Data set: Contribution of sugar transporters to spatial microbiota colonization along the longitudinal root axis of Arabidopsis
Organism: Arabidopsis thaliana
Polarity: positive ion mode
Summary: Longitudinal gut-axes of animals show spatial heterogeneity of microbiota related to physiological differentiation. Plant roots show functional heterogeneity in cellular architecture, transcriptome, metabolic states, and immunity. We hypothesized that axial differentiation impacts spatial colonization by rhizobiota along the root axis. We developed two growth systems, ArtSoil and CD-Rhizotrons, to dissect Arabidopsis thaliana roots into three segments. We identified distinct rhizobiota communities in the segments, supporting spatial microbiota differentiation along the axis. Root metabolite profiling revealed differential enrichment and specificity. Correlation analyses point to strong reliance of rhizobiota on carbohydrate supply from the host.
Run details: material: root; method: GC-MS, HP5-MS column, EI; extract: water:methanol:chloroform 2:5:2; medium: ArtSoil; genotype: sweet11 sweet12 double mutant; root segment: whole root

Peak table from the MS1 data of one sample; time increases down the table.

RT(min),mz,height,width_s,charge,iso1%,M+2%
9.04,173.0,4.4e3,1,-,-,-
9.04,116.0,3.6e3,2,-,-,-
9.04,218.0,2.0e3,2,-,-,-
9.04,113.0,1.8e3,3,-,-,-
9.05,183.0,7.1e3,1,-,-,-
9.05,109.0,2.8e3,1,-,-,-
9.05,169.0,1.5e3,2,-,-,-
9.05,111.0,2.2e3,2,-,-,-
9.05,81.0,1.5e3,4,-,-,-
9.05,99.0,1.5e3,2,-,-,-
9.05,156.1,2.2e3,2,-,-,-
9.06,110.0,2.5e3,4,-,-,-
9.08,98.0,1.9e3,2,-,-,-
9.09,345.0,3.4e3,1,1,20,-
9.09,250.9,3.1e3,2,-,-,-
9.09,191.0,3.0e3,2,-,-,-
9.09,155.0,1.6e3,2,-,-,-
9.10,207.0,9.3e3,2,1,23,16
9.10,310.9,3.4e3,2,-,-,-
9.10,267.0,2.8e3,2,-,-,-
9.10,192.9,2.3e3,1,1,24,-
9.10,413.0,2.3e3,2,-,-,-
9.10,248.9,2.1e3,2,-,-,-
9.10,163.0,1.9e3,2,-,-,-
9.10,281.0,1.8e3,3,-,-,-
9.10,252.9,1.7e3,2,-,-,-
9.10,294.9,1.7e3,2,1,34,-
9.10,322.9,1.2e3,1,-,-,-
9.11,101.0,2.3e3,2,-,-,-
9.11,116.0,6.8e3,2,-,-,-
9.11,144.0,2.4e3,1,-,-,-
9.11,240.0,2.3e3,2,-,-,-
9.14,70.0,2.3e3,2,-,-,-
9.14,71.1,7.0e3,2,-,-,-
9.14,83.1,2.3e3,2,-,-,-
9.14,84.0,2.1e3,2,-,-,-
9.14,86.0,1.4e3,2,-,-,-
9.14,85.1,5.1e3,2,-,-,-
9.14,113.1,3.8e3,2,1,16,-
9.14,185.0,1.7e3,2,-,-,-
9.14,99.0,1.7e3,2,-,-,-
9.14,201.0,1.7e3,1,-,-,-
9.15,254.1,6.6e3,1,1,22,13
9.15,203.0,2.0e3,2,-,-,-
9.15,160.0,1.2e3,1,-,-,-
9.15,239.0,2.5e3,1,-,-,-
9.15,151.0,1.2e3,2,-,-,-
9.16,135.9,1.6e3,2,-,-,-
9.16,180.0,3.1e3,2,-,-,-
9.20,129.0,3.3e3,2,-,-,-
9.21,341.0,1.3e3,2,-,-,-
9.21,229.1,1.3e3,1,1,25,-
9.22,183.0,2.5e3,2,-,-,-
9.24,85.0,1.8e3,3,-,-,-
9.26,129.0,2.2e3,2,-,-,-
9.27,227.1,9.2e3,1,1,17,6
9.27,116.0,5.4e3,4,-,-,-
9.27,100.0,4.0e3,2,-,-,-
9.27,178.9,3.1e3,2,1,22,13
9.27,144.0,2.9e3,2,-,-,-
9.27,202.0,2.7e3,1,-,-,-
9.27,186.0,1.9e3,2,1,19,20
9.28,133.0,4.3e3,3,-,-,-
9.28,205.0,3.3e3,2,1,22,-
9.28,102.0,2.7e3,2,-,-,-
9.28,191.0,2.2e3,2,-,-,-
9.28,190.0,2.1e3,2,-,-,-
9.28,217.0,1.5e3,2,-,-,-
9.28,307.1,1.4e3,2,-,-,-
9.29,189.0,8.1e3,2,-,-,-
9.29,292.1,7.5e3,1,1,33,16
9.29,103.0,7.3e3,2,1,15,-
9.29,119.0,2.6e3,2,-,-,-
9.29,118.0,1.9e3,5,-,-,-
9.29,219.0,1.3e3,2,-,-,-
9.30,117.0,7.1e3,2,-,-,-
9.30,101.0,5.9e3,2,-,-,-
9.30,183.0,1.8e3,2,-,-,-
9.30,145.0,1.3e3,2,-,-,-
9.30,341.0,2.7e3,1,1,36,-
9.30,89.0,1.5e3,2,-,-,-
9.31,222.0,2.7e3,2,1,19,-
9.31,95.0,1.8e3,2,-,-,-
9.32,199.0,1.5e3,2,-,-,-
9.33,285.1,8.5e3,1,1,18,11
9.33,174.1,4.1e3,2,-,-,-
9.33,86.0,3.9e3,2,-,-,-
9.33,135.0,2.1e3,2,-,-,-
9.33,172.0,1.5e3,2,-,-,-
9.33,227.0,1.5e3,2,-,-,-
9.36,241.1,7.5e3,2,1,25,14
9.36,255.1,3.8e3,2,-,-,-
9.36,99.0,3.5e3,2,-,-,-
9.36,257.0,1.4e3,1,-,-,-
9.36,256.1,3.6e3,2,-,-,-
9.36,113.0,1.9e3,2,-,-,-
9.38,143.0,3.5e3,2,-,-,-
9.38,115.0,2.1e3,3,-,-,-
9.39,340.9,1.6e3,2,-,-,-
9.42,191.0,2.2e3,2,-,-,-
9.42,103.0,5.8e3,2,1,15,-
9.42,205.0,1.4e3,1,-,-,-
9.46,281.0,9.8e3,2,1,32,18
9.46,267.0,8.2e3,2,1,29,24
9.46,443.2,5.9e3,2,-,-,-
9.46,444.2,2.8e3,2,-,-,-
9.46,445.1,2.1e3,1,1,25,-
9.46,339.0,1.3e3,1,1,37,-
9.46,355.1,8.5e3,2,-,-,-
9.46,356.0,3.4e3,2,-,-,-
9.46,357.0,1.9e3,2,-,-,-
9.46,217.1,2.3e3,2,1,25,-
9.46,279.0,1.2e3,2,-,-,-
9.49,225.1,2.2e3,1,1,17,-
9.49,209.0,1.3e3,2,-,-,-
9.51,187.0,2.5e3,2,1,23,-
9.51,61.0,2.2e3,2,-,-,-
9.51,230.1,1.3e3,1,-,-,-
9.51,81.1,8.2e3,2,-,-,-
9.51,86.1,4.6e3,2,-,-,-
9.51,171.1,3.5e3,1,-,-,-
9.51,119.0,2.6e3,2,-,-,-
9.51,185.1,1.8e3,2,-,-,-
9.52,67.0,7.9e3,2,-,-,-
9.52,157.1,7.4e3,2,1,18,27
9.52,141.1,2.4e3,2,-,-,-
9.52,143.0,2.3e3,2,-,-,-
9.52,153.1,2.1e3,2,-,-,-
9.52,172.1,1.6e3,2,-,-,-
9.52,169.1,1.4e3,2,-,-,-
9.54,101.0,2.4e3,3,-,-,-
9.54,240.0,2.0e3,2,-,-,-
9.54,100.0,1.8e3,4,-,-,-
9.55,241.0,6.4e3,2,1,23,-
9.55,256.1,2.0e3,1,-,-,-
9.57,160.0,1.3e3,1,-,-,-
9.60,209.0,2.0e3,2,-,-,-
9.60,91.0,8.8e3,2,-,-,-
9.60,65.0,2.6e3,2,-,-,-
9.60,89.0,2.5e3,2,-,-,-
9.60,105.0,2.5e3,2,-,-,-
9.60,118.0,2.3e3,2,-,-,-
9.60,90.0,1.5e3,2,-,-,-
9.60,133.0,1.1e4,2,-,-,-
9.60,208.1,6.3e3,2,-,-,-
9.60,114.1,6.3e3,1,-,-,-
9.60,101.0,5.6e3,1,-,-,-
9.60,115.0,4.1e3,2,-,-,-
9.60,163.0,2.7e3,1,1,20,23
9.60,70.0,2.2e3,2,-,-,-
9.60,135.0,2.1e3,2,-,-,-
9.60,172.1,2.0e3,2,-,-,-
9.60,129.0,1.4e3,2,-,-,-
9.60,92.0,1.3e3,2,-,-,-
9.60,192.1,1.2e3,2,-,-,-
9.61,189.1,1.1e4,1,-,-,-
9.61,116.0,1.0e4,1,-,-,-
9.61,216.0,7.9e3,1,-,-,-
9.61,117.0,6.8e3,2,-,-,-
9.61,132.0,6.0e3,1,-,-,-
9.61,103.0,5.7e3,2,-,-,-
9.61,190.0,4.5e3,1,-,-,-
9.61,221.1,4.1e3,2,1,18,10
9.61,191.0,3.7e3,2,-,-,-
9.61,174.0,3.4e3,2,-,-,-
9.61,217.1,3.0e3,2,-,-,-
9.61,85.0,2.9e3,2,-,-,-
9.61,146.1,2.7e3,1,-,-,-
9.61,102.0,2.5e3,2,-,-,-
9.61,158.0,2.1e3,1,-,-,-
9.61,136.9,1.8e3,2,1,18,-
9.61,86.0,1.7e3,2,-,-,-
9.61,143.9,1.7e3,1,-,-,-
9.61,88.0,1.3e3,1,-,-,-
9.61,113.0,1.3e3,2,-,-,-
9.61,202.0,1.3e3,2,-,-,-
9.61,173.1,2.1e3,2,-,-,-
9.65,221.1,3.7e3,2,-,-,-
9.65,355.0,1.7e3,1,-,-,-
9.65,266.9,1.5e3,2,-,-,-
9.65,443.1,1.3e3,1,-,-,-
9.65,281.0,2.4e3,2,-,-,-
9.65,215.1,2.1e3,1,-,-,-
9.65,230.1,1.6e3,1,-,-,-
9.65,255.0,1.3e3,2,-,-,-
9.72,179.0,1.5e3,1,-,-,-
9.72,202.0,1.9e3,1,-,-,-
9.72,243.0,1.5e3,2,-,-,-
9.72,100.0,1.8e3,2,-,-,-
9.75,111.0,3.5e3,2,1,13,-
9.75,157.0,3.2e3,2,1,15,-
9.75,128.0,2.3e3,2,-,-,-
9.75,115.0,2.4e3,2,-,-,-
9.76,247.0,1.5e3,2,1,22,-
9.80,95.0,2.6e3,2,-,-,-
9.80,93.0,2.3e3,2,-,-,-
9.80,121.0,2.1e3,1,-,-,-
9.80,136.0,1.9e3,2,-,-,-
9.80,240.1,4.3e3,2,1,23,-
9.81,221.1,4.7e3,2,-,-,-
